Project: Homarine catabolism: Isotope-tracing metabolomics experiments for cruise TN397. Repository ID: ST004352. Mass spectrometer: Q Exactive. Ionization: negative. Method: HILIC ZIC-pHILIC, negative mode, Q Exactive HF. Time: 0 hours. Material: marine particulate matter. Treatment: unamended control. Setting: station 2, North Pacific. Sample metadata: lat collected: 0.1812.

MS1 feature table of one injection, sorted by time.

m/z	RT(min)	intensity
162.0665	22.77	2.8e5
160.0508	22.77	1.9e5
96.0556	22.77	1.7e5
135.0554	22.77	1.5e5
134.0714	22.77	1.3e5
216.0888	22.77	8.9e4
115.0057	22.77	6.5e4
200.0937	22.77	6.5e4
204.0885	22.77	5.7e4
118.0036	22.77	5.3e4
124.0142	22.77	5.2e4
114.0549	22.77	5.0e4
83.0320	22.77	4.8e4
185.0462	22.77	4.7e4
189.0412	22.77	4.3e4
97.0396	22.79	4.5e5
125.0346	22.79	3.4e5
144.0558	22.79	1.6e5
123.0301	22.79	7.3e4
158.0352	22.79	6.7e4
132.0387	22.79	6.1e4
169.0512	22.79	5.0e4
76.9868	22.80	5.4e5
163.0617	22.80	4.6e5
149.0460	22.80	2.5e5
187.0619	22.80	1.6e5
200.0574	22.80	5.8e4
167.0568	22.80	5.7e4
156.9423	22.80	5.6e4
155.0354	22.80	5.2e4
156.0406	22.80	4.8e4
81.0446	22.82	5.3e5
150.0300	22.82	1.3e5
110.0236	22.82	1.3e5
61.0270	22.82	9.8e4
135.0190	22.82	9.7e4
142.0401	22.82	8.7e4
182.0564	22.82	6.9e4
69.0163	22.82	6.2e4
230.1046	22.82	4.7e4
99.9879	22.82	4.3e4
220.0837	22.83	4.3e4
168.0771	22.86	5.2e4
176.0653	22.86	4.6e4
87.0076	22.88	2.3e5
115.0138	22.88	1.0e5
92.0130	22.88	5.8e4
124.0506	22.89	4.2e5
120.0192	22.89	1.6e5
193.0726	22.89	1.0e5
119.0353	22.89	5.8e4
110.0349	22.91	4.8e5
99.0188	22.91	4.3e5
65.9973	22.91	3.6e5
67.0289	22.91	2.2e5
114.0186	22.91	2.0e5
161.0461	22.91	1.8e5
94.0035	22.91	1.4e5
112.0505	22.91	5.5e4
124.0393	22.91	5.4e4
61.0266	22.93	6.7e4
171.1383	22.93	5.0e4
112.0393	22.94	1.3e5
151.0616	22.94	8.5e4
84.0443	22.94	6.6e4
190.0617	22.94	6.0e4
126.0186	22.94	4.9e4
131.0354	22.96	3.8e5
146.0351	22.96	1.8e5
166.0614	22.96	1.7e5
217.0728	22.96	4.8e4
66.0085	22.97	5.4e5
82.0399	22.97	5.0e5
152.0457	22.97	2.1e5
227.0575	22.97	4.5e4
116.9274	23.00	2.0e5
92.9588	23.00	4.8e4
133.9841	23.05	2.2e5
88.0392	23.05	5.1e4
196.0623	23.05	4.4e4
172.0066	23.05	4.4e4
177.0411	23.08	6.3e4
167.0455	23.08	4.3e4
124.0506	23.11	3.9e5
94.0399	23.11	8.8e4
192.0774	23.11	5.5e4
156.0406	23.11	4.5e4
148.0620	23.11	4.5e4
61.0101	23.14	7.2e4
136.9391	23.14	4.5e4
214.0812	23.17	7.5e4
76.9868	23.20	4.7e5
263.9119	23.20	5.0e4
124.0393	23.20	4.7e4
191.9751	23.22	1.0e5
192.9719	23.23	9.5e4
124.0506	23.25	3.0e5
61.0087	23.25	1.4e5
203.0570	23.25	5.4e4
92.0130	23.25	5.3e4
185.0825	23.25	4.5e4
61.0014	23.27	3.0e5
158.0351	23.27	5.2e4
135.0191	23.30	8.1e4
180.0772	23.30	6.1e4
118.0036	23.30	5.4e4
139.0140	23.30	5.1e4
117.0031	23.31	4.3e4
94.9919	23.33	2.5e5
115.0058	23.33	4.6e4
190.9743	23.34	2.1e5
206.9520	23.34	1.9e5
68.0242	23.34	5.9e4
214.0809	23.40	6.6e4
61.9960	23.42	5.0e5
248.9658	23.42	5.4e4
211.9118	23.42	5.2e4
78.9579	23.42	5.0e4
124.0506	23.43	3.0e5
133.9842	23.43	2.6e5
61.0359	23.43	9.9e4
147.0304	23.43	6.6e4
107.0355	23.45	5.1e5
61.0270	23.45	8.4e4
61.0006	23.47	4.4e5
61.0087	23.47	1.1e5
116.9275	23.48	2.6e5
94.9919	23.51	2.8e5
61.0023	23.51	8.2e4
68.0242	23.51	4.9e4
144.9746	23.64	4.3e4
95.0239	23.70	4.9e5
214.0793	23.73	6.5e4
61.0048	23.73	5.2e4
190.0617	23.73	4.8e4
135.0384	23.74	4.4e4
94.9919	23.76	3.0e5
207.9528	23.76	6.7e4
99.0188	23.79	5.1e5
141.0659	23.81	4.5e4
134.9809	23.82	2.9e5
61.0367	23.82	8.2e4
98.9657	23.84	2.8e5
117.0546	23.84	4.5e4
93.0195	23.88	7.0e4
61.0270	23.91	9.4e4
157.0113	23.91	8.3e4
156.9423	23.91	6.3e4
92.9588	23.91	4.5e4
117.0199	23.94	6.1e4
61.0360	23.97	7.9e4
68.0242	23.97	7.1e4
168.0771	23.97	7.0e4
92.0130	23.97	6.4e4
158.0351	23.97	6.2e4
172.0621	23.97	5.7e4
140.0344	23.97	5.5e4
97.0396	23.99	5.4e5
134.0350	23.99	5.4e5
119.0240	23.99	2.8e5
96.0556	23.99	1.2e5
61.0268	23.99	8.2e4
194.0566	23.99	6.5e4
117.0447	23.99	4.5e4
61.0011	24.02	4.0e5
102.0549	24.02	8.2e4
82.0399	24.04	4.1e5
150.9585	24.04	1.0e5
201.0777	24.04	6.8e4
108.0273	24.04	6.1e4
119.0353	24.04	4.5e4
94.9919	24.05	3.0e5
61.0087	24.05	1.5e5
94.9631	24.05	1.2e5
214.0809	24.05	9.3e4
135.9817	24.05	5.1e4
127.0390	24.07	4.4e4
121.0285	24.08	2.6e5
211.9122	24.08	5.1e4
78.9579	24.08	4.9e4
120.9713	24.08	4.9e4
123.0301	24.11	6.5e4
100.9981	24.11	4.5e4
232.0837	24.11	4.5e4
115.0390	24.14	2.5e5
89.0133	24.14	1.3e5
198.0225	24.14	4.8e4
92.9662	24.14	4.5e4
203.0570	24.16	7.0e4
227.0575	24.16	5.1e4
218.0679	24.16	4.7e4
141.0296	24.17	2.0e5
135.0667	24.17	6.3e4
168.0771	24.17	6.1e4
108.0443	24.17	5.2e4
163.0504	24.17	4.3e4
112.0393	24.19	1.4e5
117.0180	24.19	1.4e5
182.0565	24.19	1.0e5
208.9496	24.19	7.7e4
124.0394	24.19	7.1e4
128.0455	24.19	6.6e4
149.0541	24.19	6.2e4
172.0067	24.19	5.9e4
141.0660	24.19	4.8e4
123.0077	24.19	4.3e4
178.0615	24.20	1.4e5
173.0461	24.20	1.4e5
111.9879	24.20	5.9e4
93.0276	24.20	5.0e4
95.0603	24.20	4.8e4
176.0573	24.20	4.3e4
135.0302	24.22	1.2e5
61.0088	24.24	1.5e5
209.0676	24.24	4.7e4
61.0006	24.25	5.1e5
61.0270	24.25	1.0e5
124.0506	24.27	4.1e5
121.0509	24.27	2.5e5
179.0568	24.27	1.5e5
80.9157	24.27	1.5e5
134.0714	24.27	7.5e4
96.0443	24.27	6.3e4
117.0546	24.27	5.1e4
99.0440	24.27	4.8e4
98.0348	24.28	1.9e5
102.9876	24.28	1.6e5
61.0174	24.30	4.0e5
147.0303	24.30	8.0e4
104.9852	24.30	4.3e4
66.0085	24.31	5.1e5
96.0080	24.31	4.7e5
94.9919	24.31	3.3e5
61.0015	24.31	2.9e5
126.0299	24.31	2.0e5
138.0663	24.31	1.7e5
177.0775	24.31	1.0e5
123.0301	24.31	7.2e4
133.0591	24.31	6.1e4
126.0380	24.31	5.3e4
115.0026	24.31	4.8e4
61.0165	24.33	5.2e5
93.0083	24.33	4.4e5
152.0457	24.33	3.9e5
154.0613	24.33	1.7e5
155.0454	24.33	1.5e5
137.0459	24.33	1.4e5
193.0726	24.33	1.2e5
143.0453	24.33	1.1e5
109.0225	24.33	4.4e4
125.0710	24.34	4.5e4
121.0285	24.36	2.5e5
131.9905	24.36	6.0e4
181.0724	24.36	5.5e4
61.0363	24.37	9.0e4
167.0567	24.37	6.9e4
76.9688	24.37	5.1e4
117.0200	24.37	4.7e4
93.0195	24.37	4.7e4
101.0233	24.39	2.5e5
100.0393	24.39	2.0e5
149.0348	24.39	1.3e5
158.0351	24.39	6.9e4
153.0661	24.39	5.1e4
111.0440	24.39	4.8e4
123.0189	24.40	2.9e5
61.0365	24.40	7.3e4
61.0040	24.40	6.9e4
61.9960	24.42	4.8e5
61.0011	24.42	4.0e5
115.0754	24.42	3.2e5
127.0503	24.42	2.6e5
129.0296	24.42	2.2e5
110.0368	24.42	4.7e4
121.0397	24.44	4.7e5
166.0614	24.44	2.7e5
180.0772	24.44	6.6e4
134.0350	24.45	5.4e5
94.9919	24.45	3.2e5
187.0619	24.45	1.3e5
170.0564	24.45	7.4e4
112.0393	24.47	1.8e5
84.0207	24.47	4.7e4
61.0087	24.48	1.5e5
89.9797	24.48	1.4e5
83.9930	24.50	1.2e5
222.9297	24.50	7.6e4
117.0295	24.50	5.9e4
124.0506	24.51	4.0e5
98.9657	24.51	2.6e5
128.0343	24.51	2.1e5
97.0032	24.51	1.5e5
134.9601	24.51	1.4e5
80.0130	24.51	5.3e4
69.0082	24.53	5.3e5
76.0028	24.53	4.5e5
110.0237	24.53	2.6e5
127.0139	24.53	1.3e5
168.0407	24.53	1.2e5
142.0612	24.53	7.1e4
93.0002	24.53	6.8e4
169.0611	24.53	5.6e4
144.0293	24.53	5.5e4
165.0298	24.53	5.3e4
65.9973	24.54	5.1e5
110.0349	24.54	4.9e5
81.0446	24.54	4.4e5
154.0250	24.54	6.8e4
132.0292	24.54	5.9e4
135.0384	24.54	4.5e4
205.0727	24.56	1.0e5
96.0273	24.56	6.1e4
111.0553	24.57	3.2e5
164.9387	24.57	9.5e4
138.9135	24.57	5.2e4
166.0250	24.57	5.0e4
112.0505	24.59	6.6e4
125.0710	24.59	5.3e4
227.0574	24.59	4.7e4
153.0297	24.61	1.2e5
196.0721	24.61	4.6e4
175.0619	24.62	2.6e5
140.9646	24.62	1.0e5
188.0573	24.62	5.7e4
61.0366	24.62	5.2e4
120.0192	24.64	1.9e5
94.0399	24.64	7.0e4
124.0505	24.65	3.9e5
90.0086	24.65	2.7e5
180.0408	24.65	8.8e4
61.0043	24.65	6.7e4
93.0276	24.65	6.2e4
140.0343	24.65	5.9e4
207.0521	24.65	4.7e4
127.0390	24.65	4.4e4
84.0272	24.67	1.5e5
162.0301	24.67	9.2e4
102.0185	24.68	1.7e5
123.0383	24.68	7.6e4
177.0411	24.68	7.6e4
121.0033	24.68	5.0e4
116.0243	24.70	1.6e5
165.0409	24.70	9.6e4
108.0273	24.70	5.3e4
61.0011	24.71	4.1e5
120.0193	24.71	1.9e5
146.0351	24.71	1.7e5
61.0087	24.71	1.2e5
137.0347	24.73	5.2e5
121.0397	24.73	5.1e5
124.0506	24.73	4.5e5
94.0287	24.73	2.7e5
137.0540	24.73	1.0e5
167.0455	24.73	7.4e4
80.0242	24.73	6.4e4
171.0404	24.73	5.5e4
76.9688	24.73	4.9e4
109.0145	24.73	4.4e4
96.0080	24.74	5.3e5
150.0300	24.74	2.1e5
191.0569	24.74	1.4e5
69.0163	24.74	1.2e5
102.0549	24.74	1.1e5
61.0360	24.74	8.8e4
144.0292	24.74	5.4e4
159.0302	24.74	5.2e4
127.0503	24.76	3.0e5
164.0458	24.76	3.0e5
139.0504	24.76	2.6e5
130.0401	24.76	2.1e5
85.0395	24.76	1.5e5
156.0406	24.76	9.8e4
139.0140	24.76	8.1e4
99.9879	24.76	5.5e4
168.0772	24.76	5.3e4
80.0130	24.76	5.1e4
93.0195	24.76	5.0e4
108.0386	24.76	4.3e4
110.0354	24.79	4.4e5
151.0504	24.79	1.5e5
176.0459	24.79	1.4e5
126.0186	24.79	1.4e5
104.0243	24.79	1.2e5
61.9981	24.79	1.1e5
61.0094	24.79	9.9e4
109.0032	24.79	8.1e4
165.0298	24.79	7.0e4
189.0413	24.79	6.0e4
207.9529	24.79	5.5e4
93.0447	24.79	5.3e4
61.0430	24.79	4.4e4
140.0456	24.81	3.6e5
84.0079	24.81	3.1e5
84.0192	24.81	2.9e5
138.0299	24.81	2.9e5
94.0035	24.81	2.0e5
110.0430	24.81	1.8e5
115.0138	24.81	1.6e5
135.0190	24.81	1.4e5
115.0502	24.81	1.0e5
